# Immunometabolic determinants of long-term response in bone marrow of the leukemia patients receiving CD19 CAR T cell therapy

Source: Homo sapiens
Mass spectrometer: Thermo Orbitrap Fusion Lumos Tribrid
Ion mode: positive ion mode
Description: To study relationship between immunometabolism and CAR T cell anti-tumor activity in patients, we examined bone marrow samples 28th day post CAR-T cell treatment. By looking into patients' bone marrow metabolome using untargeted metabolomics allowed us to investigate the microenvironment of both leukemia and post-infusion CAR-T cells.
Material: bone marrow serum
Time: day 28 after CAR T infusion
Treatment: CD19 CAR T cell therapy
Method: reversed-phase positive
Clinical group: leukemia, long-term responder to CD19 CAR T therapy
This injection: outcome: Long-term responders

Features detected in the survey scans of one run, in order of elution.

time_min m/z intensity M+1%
9.35 339.1178 1.7e6 -
9.35 390.1000 1.5e6 23
9.35 399.1486 1.4e6 -
9.35 668.2016 1.4e6 49
9.35 351.0735 1.4e6 -
9.35 427.1669 1.3e6 -
9.35 739.1136 1.3e6 -
9.35 638.2179 1.3e6 -
9.35 394.0711 1.2e6 -
9.35 431.1031 1.1e6 -
9.35 208.0806 9.9e5 -
9.35 135.0440 9.7e5 -
9.35 667.2024 9.7e5 -
9.35 493.0240 9.0e5 -
9.35 738.1150 8.9e5 -
9.35 227.2007 8.8e5 -
9.35 352.0716 8.6e5 -
9.35 749.1426 8.4e5 -
9.35 492.0256 8.2e5 -
9.35 314.1276 8.1e5 -
9.35 167.0703 8.1e5 -
9.35 217.5662 7.8e5 -
9.36 438.1196 1.2e6 -
9.36 523.3779 8.2e5 -
9.37 683.4735 2.3e6 72
9.38 704.5151 4.9e6 39
9.38 522.3746 3.0e6 71
9.39 500.3612 4.3e6 59
9.39 661.4604 3.1e6 54
9.39 285.0945 1.3e6 -
9.40 357.2789 1.2e6 -
9.41 660.4892 5.1e6 40
9.41 639.4476 3.7e6 59
9.41 478.8496 2.4e6 -
9.41 491.8480 9.2e5 -
9.42 378.2123 3.4e6 14
9.42 337.1048 2.0e6 -
9.42 149.0597 1.7e6 -
9.42 469.8347 1.4e6 38
9.42 406.2437 8.0e5 -
9.42 539.7093 7.7e5 84
9.43 116.9619 4.4e6 -
9.43 662.4633 9.1e5 -
9.44 478.3480 4.1e6 21
9.44 358.3679 1.4e6 -
9.44 938.6611 1.0e6 49
9.44 447.8217 1.3e6 48
9.44 440.4099 1.2e6 -
9.44 608.9215 8.7e5 56
9.45 617.4344 4.7e6 59
9.45 510.3556 3.2e6 26
9.45 894.6353 1.9e6 50
9.45 288.2535 1.1e6 -
9.45 525.0341 9.4e5 -
9.45 495.6835 7.4e5 69
9.46 456.3350 4.7e6 49
9.46 434.3219 3.0e6 44
9.46 425.8089 1.2e6 46
9.47 850.6088 3.4e6 48
9.47 734.5073 2.2e6 81
9.47 756.5201 1.5e6 67
9.47 564.8951 1.2e6 67
9.47 586.9083 9.0e5 77
9.48 357.2789 1.2e6 -
9.49 123.0804 2.3e6 -
9.51 572.4368 5.8e6 30
9.51 115.9640 4.2e6 -
9.51 640.4784 3.9e6 38
9.51 466.4253 2.8e6 -
9.52 116.9619 4.9e6 -
9.52 380.2560 3.0e6 23
9.52 542.8820 1.5e6 56
9.52 264.2686 1.3e6 -
9.52 165.9829 7.7e5 -
9.53 690.4811 5.7e6 58
9.53 241.1984 5.1e6 -
9.53 633.2683 4.4e6 37
9.53 399.3259 3.9e6 26
9.53 712.4946 3.6e6 66
9.53 669.4717 1.7e6 -
9.53 573.7320 9.3e5 107
9.53 559.3910 8.6e5 -
9.53 659.9556 8.3e5 78
9.54 520.8687 1.8e6 43
9.54 178.2872 1.4e6 -
9.54 596.4524 1.0e6 -
9.54 476.2792 8.6e5 -
9.54 553.8726 8.3e5 -
9.54 112.5195 7.2e5 -
9.56 668.4686 4.9e6 73
9.56 529.7057 1.5e6 96
9.56 559.0567 1.1e6 -
9.56 544.7158 1.1e6 52
9.56 353.2686 1.0e6 23
9.56 531.8599 7.7e5 73
9.56 670.9462 7.6e5 51
9.57 124.0869 1.3e6 -
9.57 116.0526 1.2e6 -
9.57 200.2009 1.0e6 -
9.58 528.4106 3.9e6 26
